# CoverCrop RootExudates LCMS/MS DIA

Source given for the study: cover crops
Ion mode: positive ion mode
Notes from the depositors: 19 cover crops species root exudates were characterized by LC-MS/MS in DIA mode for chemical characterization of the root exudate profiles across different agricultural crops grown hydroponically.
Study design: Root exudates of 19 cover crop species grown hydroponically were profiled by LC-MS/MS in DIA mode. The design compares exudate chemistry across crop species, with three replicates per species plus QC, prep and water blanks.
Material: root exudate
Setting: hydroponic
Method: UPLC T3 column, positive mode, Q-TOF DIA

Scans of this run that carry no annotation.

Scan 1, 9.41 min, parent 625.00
moz <- c(457.2771, 401.2874, 451.2305, 415.2092, 611.3038, 458.2809, 357.2609, 402.2908, 452.2341, 357.1473, 612.3073, 416.2131, 365.1366, 523.2518, 351.1297, 489.3392, 459.2845, 501.2469, 231.1381, 251.1431, 201.0470, 279.0934)
rel_int <- c(999, 791, 724, 339, 328, 236, 189, 164, 164, 125, 102, 79, 77, 72, 65, 56, 44, 44, 40, 40, 36, 36)

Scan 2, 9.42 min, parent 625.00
moz <- c(401.2874, 457.2767, 451.2303, 611.3035, 415.2091, 458.2792, 402.2909, 452.2338, 357.2611, 357.1471, 612.3072, 416.2128, 523.2516, 351.1303, 365.1366, 459.2831, 401.4902, 231.1382, 155.0715, 489.3401, 403.2931, 533.3648)
rel_int <- c(999, 979, 640, 243, 228, 206, 204, 147, 120, 85, 76, 52, 51, 48, 44, 44, 37, 37, 35, 35, 29, 29)

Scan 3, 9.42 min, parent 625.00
moz <- c(457.2771, 401.2875, 451.2303, 458.2815, 402.2911, 611.3037, 415.2091, 452.2336, 357.2608, 357.1475, 612.3065, 459.2819, 155.0712, 401.4903, 523.2526, 416.2128, 533.3655, 403.2928, 351.1303, 231.1379)
rel_int <- c(999, 688, 347, 236, 150, 130, 108, 80, 47, 40, 40, 32, 28, 27, 24, 23, 22, 20, 20, 20)

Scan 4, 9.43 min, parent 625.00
moz <- c(457.2774, 401.2876, 458.2812, 451.2309, 611.3043, 402.2919, 415.2098, 452.2339, 612.3082, 155.0712, 459.2818)
rel_int <- c(999, 446, 226, 206, 81, 73, 53, 48, 25, 24, 23)

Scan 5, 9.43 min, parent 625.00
moz <- c(457.2778, 401.2878, 458.2820, 451.2305, 402.2911, 611.3037, 452.2339, 459.2833, 415.2096, 155.0709, 612.3071)
rel_int <- c(999, 355, 238, 154, 77, 63, 35, 34, 30, 22, 20)

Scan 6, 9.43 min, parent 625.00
moz <- c(457.2776, 401.2876, 458.2807, 451.2303, 611.3038, 402.2907, 459.2818, 452.2336)
rel_int <- c(999, 249, 202, 112, 53, 51, 31, 25)

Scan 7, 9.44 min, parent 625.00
moz <- c(457.2772, 458.2803, 401.2875, 451.2306, 611.3038, 402.2907, 459.2831, 452.2337)
rel_int <- c(999, 210, 196, 104, 52, 40, 35, 23)

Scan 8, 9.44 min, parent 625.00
moz <- c(457.2775, 458.2807, 401.2878, 451.2308, 611.3038, 445.3143, 402.2911, 459.2849, 452.2342)
rel_int <- c(999, 195, 163, 107, 61, 49, 34, 30, 23)

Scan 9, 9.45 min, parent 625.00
moz <- c(457.2773, 401.2874, 445.3135, 458.2805, 451.2299, 611.3038, 446.3163, 402.2904, 452.2339, 365.1363, 453.2439, 612.3071, 459.2834, 457.4936, 138.0657, 577.3915, 533.3657, 523.2517, 239.1256, 237.1115, 357.1479, 279.0940)
rel_int <- c(999, 300, 276, 235, 217, 141, 67, 60, 49, 47, 45, 44, 38, 38, 37, 32, 26, 25, 24, 23, 22, 21)

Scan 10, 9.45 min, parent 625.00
moz <- c(445.3135, 457.2772, 401.2877, 451.2303, 611.3038, 446.3171, 458.2809, 365.1361, 453.2452, 402.2901, 452.2340, 612.3074, 577.3915, 138.0654, 423.2509, 239.1275, 237.1108, 279.0945, 523.2515, 201.0463, 459.2840, 133.0864)
rel_int <- c(999, 996, 470, 359, 251, 236, 215, 115, 101, 97, 84, 77, 76, 72, 60, 48, 48, 45, 42, 41, 38, 38)

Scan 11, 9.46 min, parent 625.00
moz <- c(445.3135, 457.2771, 401.2876, 446.3171, 451.2303, 611.3038, 365.1364, 423.2505, 453.2443, 458.2809, 577.3918, 402.2910, 612.3079, 452.2333, 138.0651, 445.5271, 447.3190, 133.0866, 239.1258, 279.0940, 237.1109, 201.0468)
rel_int <- c(999, 262, 246, 238, 205, 154, 85, 58, 56, 54, 53, 49, 47, 44, 44, 37, 37, 32, 29, 28, 27, 26)

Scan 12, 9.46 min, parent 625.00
moz <- c(445.3140, 446.3173, 401.2876, 451.2309, 611.3038, 457.2772, 423.2509, 365.1364, 577.3917, 453.2449, 445.5273, 612.3081, 447.3199, 133.0865, 138.0654, 402.2898, 452.2335, 283.1758, 424.2592, 239.1269, 461.2867, 279.0941)
rel_int <- c(999, 239, 148, 143, 115, 71, 67, 63, 43, 41, 39, 37, 36, 31, 31, 29, 29, 24, 22, 22, 21, 21)

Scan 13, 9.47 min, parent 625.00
moz <- c(445.3144, 446.3166, 451.2313, 611.3047, 401.2877, 423.2518, 365.1367, 577.3928, 453.2458, 612.3078, 133.0871, 447.3185, 138.0652, 452.2346, 457.2784, 283.1754, 424.2591, 621.4196, 461.2879, 89.0602, 279.0941)
rel_int <- c(999, 209, 116, 114, 95, 68, 54, 37, 36, 34, 33, 28, 27, 26, 24, 24, 23, 22, 21, 21, 21)

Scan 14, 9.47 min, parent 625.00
moz <- c(445.3141, 446.3163, 611.3050, 451.2309, 423.2514, 401.2878, 365.1369, 447.3197, 612.3083, 577.3929, 453.2456, 133.0867, 621.4191, 489.3398, 283.1764, 138.0658, 357.1476, 424.2599)
rel_int <- c(999, 196, 104, 88, 57, 56, 41, 34, 31, 30, 30, 28, 26, 25, 22, 21, 21, 20)

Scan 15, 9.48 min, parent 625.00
moz <- c(445.3139, 446.3168, 611.3044, 451.2308, 489.3398, 423.2507, 401.2880, 357.1480, 621.4182, 445.5274, 612.3077, 447.3188, 365.1364, 133.0864, 453.2455, 577.3923, 279.0941, 201.0466, 490.3422, 283.1752, 452.2338, 537.2686)
rel_int <- c(999, 233, 120, 101, 93, 54, 43, 43, 43, 38, 37, 36, 36, 34, 31, 27, 25, 24, 23, 23, 22, 21)

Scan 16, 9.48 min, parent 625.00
moz <- c(445.3142, 489.3406, 446.3170, 611.3047, 451.2314, 357.1475, 490.3434, 621.4187, 435.2128, 133.0869, 612.3085, 423.2512, 351.1307, 401.2875, 201.0474, 279.0948, 447.3192, 445.5281, 452.2351, 537.2674, 453.2441, 365.1367)
rel_int <- c(999, 304, 235, 153, 142, 85, 77, 66, 56, 46, 46, 43, 42, 38, 36, 36, 35, 34, 32, 32, 32, 29)

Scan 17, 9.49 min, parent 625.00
moz <- c(445.3138, 489.3402, 451.2309, 490.3434, 446.3161, 611.3042, 357.1476, 435.2125, 621.4186, 351.1307, 133.0864, 612.3070, 335.1250, 452.2336, 537.2668, 165.0705, 201.0467, 279.0934, 141.0707, 401.2878, 491.3453, 427.2104)
rel_int <- c(999, 916, 243, 233, 226, 180, 177, 170, 107, 93, 70, 52, 50, 50, 49, 47, 46, 46, 45, 43, 40, 39)

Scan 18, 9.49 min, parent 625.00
moz <- c(489.3406, 445.3143, 490.3441, 451.2312, 435.2128, 357.1477, 446.3164, 611.3049, 351.1306, 133.0865, 621.4191, 335.1254, 452.2349, 491.3455, 279.0948, 489.5647, 201.0472, 505.3148, 436.2162, 327.2011, 141.0705, 89.0600)
rel_int <- c(999, 433, 248, 194, 171, 138, 99, 82, 75, 59, 59, 53, 45, 41, 36, 34, 33, 33, 31, 29, 29, 29)

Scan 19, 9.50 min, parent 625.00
moz <- c(489.3403, 490.3436, 445.3139, 451.2306, 435.2121, 357.1475, 351.1304, 446.3147, 133.0866, 611.3040, 335.1247, 491.3457, 452.2338, 489.5641, 621.4194, 505.3144, 327.2020, 436.2165, 279.0943, 89.0603, 201.0470, 358.1510)
rel_int <- c(999, 251, 230, 178, 171, 119, 66, 54, 53, 49, 48, 42, 37, 37, 36, 35, 31, 31, 28, 26, 23, 20)

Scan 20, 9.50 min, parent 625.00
moz <- c(489.3412, 490.3456, 451.2307, 435.2124, 445.3137, 357.1475, 351.1307, 335.1253, 133.0866, 452.2345, 446.3139, 505.3138, 611.3046, 327.2019, 436.2158, 419.2177, 491.3484, 539.2834, 89.0599, 621.4181, 533.3664, 467.3584)
rel_int <- c(999, 204, 194, 177, 160, 126, 73, 55, 53, 44, 41, 38, 37, 35, 33, 30, 30, 29, 26, 25, 22, 22)

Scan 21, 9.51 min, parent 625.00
moz <- c(489.3406, 490.3438, 451.2306, 435.2126, 357.1477, 445.3141, 351.1310, 533.3666, 133.0869, 335.1253, 491.3462, 452.2346, 489.5643, 539.2830, 505.3144, 327.2014, 419.2168, 611.3049, 89.0602, 436.2160, 446.3134, 279.0936)
rel_int <- c(999, 253, 179, 150, 118, 97, 69, 60, 52, 46, 44, 39, 38, 37, 36, 35, 34, 33, 28, 27, 25, 24)

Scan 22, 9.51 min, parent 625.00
moz <- c(489.3407, 490.3437, 451.2310, 533.3672, 357.1483, 435.2127, 351.1308, 445.3138, 133.0867, 539.2834, 513.2469, 534.3702, 491.3454, 419.2180, 452.2346, 611.3038, 489.5646, 335.1252, 505.3135, 327.2018, 361.2362, 358.1514)
rel_int <- c(999, 245, 192, 178, 143, 134, 88, 75, 55, 49, 47, 47, 44, 43, 42, 41, 37, 36, 34, 31, 29, 28)

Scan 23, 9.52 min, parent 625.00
moz <- c(489.3404, 533.3669, 490.3431, 451.2310, 357.1478, 534.3696, 435.2127, 351.1311, 513.2472, 539.2830, 133.0867, 361.2360, 445.3139, 419.2176, 611.3040, 452.2348, 491.3460, 89.0600, 453.2451, 505.3139, 358.1519, 489.5645)
rel_int <- c(999, 532, 258, 230, 190, 142, 116, 113, 84, 74, 74, 61, 60, 58, 56, 50, 44, 37, 35, 35, 35, 35)

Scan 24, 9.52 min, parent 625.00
moz <- c(533.3665, 489.3404, 534.3701, 451.2308, 357.1481, 490.3423, 351.1307, 513.2464, 361.2361, 133.0866, 539.2829, 435.2122, 611.3046, 549.3411, 535.3722, 453.2453, 452.2347, 419.2182, 445.3137, 89.0599, 201.0470, 279.0937)
rel_int <- c(999, 716, 267, 205, 197, 178, 112, 99, 88, 81, 76, 60, 57, 53, 50, 48, 46, 44, 43, 42, 41, 39)

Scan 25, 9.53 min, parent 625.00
moz <- c(533.3666, 489.3402, 534.3701, 451.2311, 357.1476, 490.3411, 351.1308, 133.0867, 361.2354, 513.2468, 539.2832, 549.3407, 535.3718, 453.2452, 611.3055, 533.6003, 89.0600, 371.2278, 452.2340, 511.3841, 201.0474, 279.0937)
rel_int <- c(999, 321, 268, 130, 122, 80, 70, 62, 58, 57, 52, 50, 50, 39, 37, 36, 33, 33, 29, 29, 29, 28)

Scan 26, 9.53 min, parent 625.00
moz <- c(533.3663, 534.3704, 489.3401, 451.2306, 357.1476, 133.0867, 549.3400, 351.1305, 490.3405, 361.2355, 577.3918, 539.2832, 535.3760, 453.2452, 513.2468, 371.2279, 511.3845, 89.0601, 452.2339, 177.1124, 611.3039, 279.0937)
rel_int <- c(999, 259, 205, 137, 107, 65, 59, 58, 54, 52, 51, 50, 49, 41, 40, 35, 35, 34, 30, 29, 27, 24)

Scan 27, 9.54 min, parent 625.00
moz <- c(533.3658, 534.3688, 577.3920, 451.2300, 489.3399, 357.1468, 578.3948, 133.0864, 539.2824, 549.3394, 535.3707, 351.1296, 452.2334, 453.2452, 533.5994, 371.2278, 511.3841, 89.0602, 177.1121, 279.0939, 490.3393, 361.2345)
rel_int <- c(999, 275, 274, 182, 94, 86, 80, 65, 61, 52, 49, 42, 41, 39, 37, 32, 32, 31, 31, 24, 24, 23)

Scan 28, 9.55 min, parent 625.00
moz <- c(533.3655, 577.3915, 534.3683, 451.2299, 578.3949, 357.1471, 539.2821, 133.0864, 489.3393, 452.2339, 535.3710, 351.1302, 549.3389, 453.2432, 89.0596, 593.3647, 177.1127, 579.3964, 533.5993, 371.2267, 511.3835, 427.2096)
rel_int <- c(999, 683, 266, 253, 204, 99, 96, 87, 70, 57, 50, 49, 48, 43, 42, 41, 41, 40, 35, 34, 33, 32)

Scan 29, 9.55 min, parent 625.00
moz <- c(577.3923, 533.3661, 578.3955, 451.2304, 534.3689, 539.2828, 133.0862, 357.1473, 579.3984, 593.3662, 452.2335, 335.1264, 89.0601, 489.3396, 572.4376, 177.1129, 555.4105, 577.6353, 351.1301, 427.2093, 453.2437, 415.2088)
rel_int <- c(999, 621, 296, 240, 162, 106, 82, 78, 62, 62, 55, 46, 41, 41, 39, 38, 36, 35, 34, 33, 32, 31)

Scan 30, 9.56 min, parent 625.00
moz <- c(577.3922, 533.3658, 578.3953, 451.2302, 539.2824, 534.3678, 133.0863, 593.3658, 579.3976, 621.4182, 357.1473, 335.1259, 452.2340, 415.2100, 572.4366, 577.6351, 555.4098, 89.0601, 177.1124, 427.2087, 513.2466, 453.2430)
rel_int <- c(999, 312, 305, 198, 90, 85, 68, 65, 62, 60, 54, 53, 48, 47, 41, 37, 36, 32, 32, 31, 25, 24)

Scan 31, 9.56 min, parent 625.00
moz <- c(577.3918, 578.3943, 451.2306, 533.3663, 621.4188, 539.2831, 415.2124, 593.3661, 133.0864, 335.1267, 534.3679, 579.3964, 452.2336, 622.4225, 357.1472, 572.4365, 555.4106, 427.2099, 177.1129, 89.0600, 311.2945, 513.2460)
rel_int <- c(999, 271, 208, 194, 137, 90, 85, 68, 66, 59, 53, 50, 46, 44, 42, 40, 38, 34, 34, 33, 29, 24)

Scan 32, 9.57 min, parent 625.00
moz <- c(577.3921, 578.3954, 621.4182, 451.2301, 533.3661, 415.2103, 311.2947, 622.4220, 539.2826, 335.1258, 133.0863, 579.3975, 593.3652, 452.2337, 405.2606, 515.2610, 572.4368, 357.1474, 534.3671, 427.2090, 577.6351, 555.4102)
rel_int <- c(999, 304, 288, 253, 130, 115, 101, 91, 84, 69, 68, 64, 62, 56, 44, 41, 40, 39, 38, 37, 37, 37)

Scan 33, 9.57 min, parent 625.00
moz <- c(577.3923, 621.4184, 451.2305, 578.3954, 311.2949, 622.4220, 415.2101, 515.2618, 533.3659, 539.2829, 405.2618, 133.0863, 430.3892, 452.2335, 335.1264, 593.3660, 579.3977, 312.2984, 427.2098, 623.4246, 89.0601, 177.1124)
rel_int <- c(999, 639, 371, 295, 283, 202, 159, 98, 97, 96, 86, 83, 83, 83, 69, 64, 59, 59, 54, 45, 43, 40)

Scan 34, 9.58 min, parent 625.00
moz <- c(621.4183, 577.3923, 311.2946, 451.2305, 622.4219, 578.3954, 515.2619, 415.2100, 430.3894, 405.2618, 452.2338, 312.2979, 539.2824, 133.0866, 427.2091, 623.4244, 616.4640, 533.3658, 335.1263, 593.3646, 579.3976, 177.1125)
rel_int <- c(999, 724, 445, 424, 317, 212, 166, 154, 146, 119, 97, 92, 87, 86, 75, 71, 65, 59, 47, 47, 44, 43)

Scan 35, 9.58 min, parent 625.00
moz <- c(621.4184, 311.2948, 577.3923, 451.2304, 622.4220, 515.2618, 430.3895, 578.3949, 427.2092, 405.2615, 415.2101, 312.2984, 452.2341, 623.4243, 133.0865, 616.4634, 539.2830, 421.2327, 516.2657, 599.4371, 431.3927, 621.6706)
rel_int <- c(999, 433, 387, 337, 324, 168, 137, 113, 110, 101, 96, 91, 76, 74, 72, 72, 67, 53, 45, 39, 37, 37)

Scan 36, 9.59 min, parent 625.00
moz <- c(621.4186, 311.2949, 622.4222, 451.2304, 427.2092, 577.3927, 515.2620, 421.2329, 430.3895, 405.2615, 312.2985, 623.4247, 133.0867, 616.4627, 578.3945, 415.2094, 452.2342, 539.2828, 428.2124, 516.2654, 599.4364, 321.1437)
rel_int <- c(999, 379, 326, 267, 239, 225, 175, 161, 126, 85, 76, 75, 72, 70, 65, 63, 61, 60, 57, 46, 43, 39)

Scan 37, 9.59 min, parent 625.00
moz <- c(621.4185, 427.2094, 421.2328, 622.4221, 311.2949, 451.2303, 515.2616, 577.3920, 428.2129, 321.1441, 422.2363, 430.3896, 133.0868, 405.2614, 623.4240, 616.4632, 539.2827, 146.9817, 312.2982, 516.2652, 578.3943, 623.3044)
rel_int <- c(999, 505, 495, 321, 282, 214, 165, 150, 120, 116, 99, 97, 79, 73, 69, 69, 62, 62, 58, 46, 46, 45)

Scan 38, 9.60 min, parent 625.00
moz <- c(421.2332, 621.4183, 427.2094, 321.1440, 622.4219, 422.2363, 428.2127, 311.2948, 146.9820, 451.2304, 515.2617, 577.3918, 133.0863, 221.0547, 539.2826, 623.4238, 616.4637, 430.3899, 199.0733, 405.2607, 281.1539, 421.4406)
rel_int <- c(999, 779, 750, 244, 242, 216, 188, 161, 134, 124, 114, 91, 75, 61, 55, 53, 51, 51, 51, 49, 48, 41)

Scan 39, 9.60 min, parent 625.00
moz <- c(421.2330, 427.2095, 621.4182, 321.1437, 422.2362, 428.2126, 146.9819, 622.4216, 221.0548, 199.0734, 311.2946, 451.2307, 281.1537, 515.2618, 133.0863, 203.0445, 322.1470, 423.2396, 341.1766, 577.3922, 299.1620, 539.2824)
rel_int <- c(999, 609, 360, 298, 195, 160, 160, 110, 77, 70, 53, 49, 47, 47, 44, 41, 37, 35, 34, 34, 31, 31)

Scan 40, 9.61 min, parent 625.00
moz <- c(421.2325, 427.2097, 321.1440, 422.2364, 146.9820, 621.4184, 428.2126, 221.0550, 199.0733, 622.4216, 203.0448, 322.1472, 299.1623, 281.1540, 337.1094, 133.0866, 423.2413, 341.1758)
rel_int <- c(999, 356, 246, 173, 132, 123, 93, 66, 66, 37, 35, 31, 31, 29, 25, 24, 23, 20)

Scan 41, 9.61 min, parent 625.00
moz <- c(421.2328, 427.2097, 321.1440, 422.2362, 146.9821, 199.0734, 428.2126, 221.0552, 621.4185, 203.0447, 423.2378, 322.1467, 299.1623, 337.1092)
rel_int <- c(999, 216, 194, 189, 110, 56, 54, 53, 46, 30, 27, 25, 25, 22)

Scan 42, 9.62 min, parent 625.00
moz <- c(421.2325, 422.2355, 321.1442, 427.2098, 146.9820, 199.0734, 221.0550, 428.2128, 203.0449, 299.1626, 322.1471, 423.2368)
rel_int <- c(999, 175, 171, 156, 100, 54, 48, 36, 26, 24, 23, 20)

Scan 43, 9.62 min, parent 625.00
moz <- c(421.2328, 422.2358, 321.1441, 427.2097, 146.9821, 199.0735, 221.0551, 428.2129, 423.2406, 203.0447, 299.1624, 322.1469)
rel_int <- c(999, 177, 144, 115, 88, 49, 41, 26, 23, 23, 21, 20)

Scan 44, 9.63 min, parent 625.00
moz <- c(421.2328, 422.2361, 321.1440, 427.2092, 146.9819, 199.0733, 221.0549, 423.2403, 428.2125, 203.0448)
rel_int <- c(999, 174, 134, 102, 79, 43, 38, 26, 22, 21)

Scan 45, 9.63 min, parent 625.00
moz <- c(421.2326, 422.2354, 321.1443, 427.2097, 146.9822, 199.0737, 221.0552, 428.2129, 423.2382, 203.0448)
rel_int <- c(999, 166, 133, 108, 75, 41, 37, 24, 22, 21)

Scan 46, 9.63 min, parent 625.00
moz <- c(421.2329, 422.2368, 427.2094, 321.1439, 146.9821, 199.0732, 221.0551, 428.2124, 415.2092, 423.2392, 451.2303)
rel_int <- c(999, 174, 151, 133, 73, 37, 35, 34, 26, 25, 24)

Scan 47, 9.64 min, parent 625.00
moz <- c(421.2327, 427.2098, 422.2361, 321.1441, 146.9821, 428.2131, 415.2094, 451.2301, 221.0550, 199.0735, 360.3629, 281.1542, 513.2464)
rel_int <- c(999, 253, 169, 126, 66, 66, 37, 35, 32, 31, 28, 27, 22)

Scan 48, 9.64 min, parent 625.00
moz <- c(427.2094, 421.2334, 428.2138, 321.1442, 422.2364, 360.3626, 146.9823, 281.1540, 451.2306, 415.2100, 493.3138, 513.2464, 341.1750, 199.0737, 221.0554, 539.2832, 263.1441, 133.0870, 235.1487, 253.1592, 268.3005, 429.2169)
rel_int <- c(999, 899, 238, 225, 190, 125, 114, 110, 110, 107, 81, 80, 72, 56, 56, 49, 49, 46, 44, 42, 40, 39)

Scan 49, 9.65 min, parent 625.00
moz <- c(427.2096, 421.2326, 428.2128, 493.3134, 360.3626, 281.1542, 321.1437, 451.2300, 341.1748, 415.2093, 513.2459, 422.2358, 263.1438, 429.2198, 539.2820, 235.1485, 253.1587, 146.9819, 210.0871, 410.2559, 207.1168, 133.0866)
rel_int <- c(999, 299, 216, 94, 93, 87, 65, 61, 59, 55, 53, 52, 43, 42, 41, 39, 37, 35, 33, 33, 32, 32)

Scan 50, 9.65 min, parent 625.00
moz <- c(427.2093, 428.2129, 493.3137, 421.2326, 281.1537, 360.3625, 341.1749, 539.2824, 513.2458, 263.1438, 410.2557, 451.2303, 429.2175, 235.1481, 253.1588, 210.0869, 415.2089, 494.3169, 207.1172, 193.1012, 133.0868, 537.2676)
rel_int <- c(999, 219, 103, 93, 67, 63, 52, 38, 34, 34, 33, 33, 31, 31, 30, 30, 30, 27, 26, 24, 23, 22)

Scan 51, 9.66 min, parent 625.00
moz <- c(427.2094, 428.2128, 493.3136, 429.2187, 281.1540, 341.1753, 539.2824, 360.3628, 410.2567, 421.2327, 263.1433, 210.0866, 235.1484, 432.2700, 494.3174, 253.1591, 207.1168, 513.2456)
rel_int <- c(999, 227, 91, 51, 46, 39, 35, 34, 28, 27, 26, 25, 25, 24, 23, 22, 21, 20)

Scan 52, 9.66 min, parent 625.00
moz <- c(427.2092, 428.2133, 493.3132, 539.2819, 281.1538, 432.2684, 341.1747, 429.2129, 210.0867, 410.2555, 263.1434, 494.3166)
rel_int <- c(999, 237, 82, 39, 37, 34, 31, 27, 26, 24, 21, 21)

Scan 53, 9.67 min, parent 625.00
moz <- c(427.2093, 428.2132, 493.3139, 539.2821, 432.2696, 515.2615, 537.3396, 429.2143, 281.1541, 341.1751, 210.0867, 454.2821, 410.2561)
rel_int <- c(999, 226, 69, 47, 47, 39, 36, 31, 30, 27, 26, 20, 20)

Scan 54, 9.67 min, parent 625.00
moz <- c(427.2091, 428.2133, 515.2614, 537.3396, 539.2824, 432.2691, 493.3137, 454.2817, 429.2163, 210.0868, 341.1754, 432.7706, 281.1541, 516.2651)
rel_int <- c(999, 234, 74, 73, 60, 58, 51, 39, 36, 26, 25, 23, 23, 21)

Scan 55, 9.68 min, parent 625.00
moz <- c(427.2097, 428.2126, 515.2614, 537.3397, 539.2822, 454.2824, 432.2688, 516.2646, 538.3434, 493.3134, 454.7843, 415.2092, 429.2179, 432.7701, 476.2946, 427.4182, 210.0869, 133.0864, 540.2850, 281.1540, 341.1758, 569.3145)
rel_int <- c(999, 281, 240, 219, 137, 130, 110, 67, 62, 60, 60, 53, 51, 44, 43, 43, 42, 38, 35, 33, 28, 28)

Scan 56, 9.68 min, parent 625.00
moz <- c(427.2091, 515.2614, 537.3393, 428.2122, 454.2816, 539.2828, 516.2653, 432.2690, 476.2951, 538.3430, 454.7833, 415.2088, 476.7970, 312.3632, 540.2858, 429.2188, 133.0859, 301.1411, 432.7701, 581.3658, 210.0865, 623.3034)
rel_int <- c(999, 415, 346, 253, 196, 187, 113, 106, 105, 92, 86, 68, 54, 50, 50, 49, 48, 43, 43, 39, 39, 38)

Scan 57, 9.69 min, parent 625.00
moz <- c(427.2095, 515.2617, 537.3397, 428.2128, 454.2819, 539.2828, 476.2955, 516.2654, 581.3666, 312.3630, 538.3438, 454.7838, 476.7971, 432.2696, 415.2092, 133.0863, 498.3077, 301.1420, 623.3047, 540.2867, 429.2190, 569.3144)
rel_int <- c(999, 559, 403, 248, 235, 215, 188, 154, 113, 112, 111, 107, 90, 87, 75, 62, 61, 58, 57, 55, 51, 45)

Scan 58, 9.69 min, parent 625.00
moz <- c(427.2093, 515.2615, 537.3395, 428.2127, 476.2951, 581.3658, 539.2828, 454.2819, 312.3628, 516.2647, 476.7972, 498.3076, 538.3430, 454.7838, 582.3687, 623.3044, 301.1418, 383.2039, 133.0866, 415.2086, 498.8099, 429.2189)
rel_int <- c(999, 499, 319, 245, 241, 203, 202, 187, 152, 133, 116, 111, 92, 81, 66, 63, 63, 62, 58, 56, 53, 51)

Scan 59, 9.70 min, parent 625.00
moz <- c(427.2094, 515.2611, 581.3660, 428.2124, 476.2953, 537.3396, 539.2827, 312.3627, 498.3078, 383.2042, 454.2820, 476.7975, 516.2651, 582.3696, 498.8103, 623.3034, 133.0864, 429.2177, 538.3430, 249.1278, 454.7842, 301.1414)
rel_int <- c(999, 358, 273, 267, 210, 175, 166, 150, 146, 129, 104, 103, 97, 84, 72, 60, 52, 49, 48, 47, 45, 44)

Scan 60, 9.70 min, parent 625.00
moz <- c(427.2101, 581.3660, 428.2129, 515.2619, 383.2043, 498.3087, 476.2952, 539.2827, 312.3632, 582.3698, 537.3395, 498.8098, 476.7975, 516.2656, 520.3212, 623.3041, 454.2820, 429.2173, 249.1282, 327.1433, 384.2086, 133.0864)
rel_int <- c(999, 291, 281, 257, 235, 172, 162, 138, 126, 95, 88, 84, 78, 69, 67, 57, 54, 51, 48, 47, 46, 44)

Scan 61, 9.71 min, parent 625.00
moz <- c(427.2099, 383.2041, 581.3659, 428.2142, 515.2613, 498.3082, 539.2827, 476.2951, 520.3212, 312.3630, 582.3692, 498.8096, 384.2077, 327.1425, 623.3032, 520.8228, 516.2651, 476.7971, 429.2198, 281.1493, 249.1280, 409.2197)
rel_int <- c(999, 375, 245, 217, 179, 149, 101, 97, 91, 86, 77, 75, 70, 60, 50, 50, 48, 47, 45, 39, 39, 39)

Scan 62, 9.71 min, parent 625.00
moz <- c(427.2091, 383.2049, 428.2128, 581.3666, 515.2620, 498.3085, 384.2081, 520.3216, 539.2836, 327.1423, 498.8110, 582.3701, 312.3632, 520.8233, 476.2962, 542.3345, 623.3034, 281.1476, 516.2659, 409.2203, 133.0863, 210.0874)
rel_int <- c(999, 584, 252, 204, 166, 126, 124, 115, 90, 89, 65, 62, 61, 58, 58, 47, 46, 45, 43, 40, 33, 32)

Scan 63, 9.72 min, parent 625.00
moz <- c(427.2101, 383.2042, 428.2127, 515.2620, 581.3664, 327.1422, 384.2098, 520.3214, 498.3087, 542.3345, 539.2840, 520.8237, 281.1453, 623.3046, 498.8103, 312.3634, 582.3698, 542.8364, 516.2656, 267.1225, 429.2171, 133.0862)
rel_int <- c(999, 914, 289, 214, 203, 180, 176, 170, 138, 106, 102, 94, 79, 70, 65, 65, 63, 58, 58, 54, 48, 47)
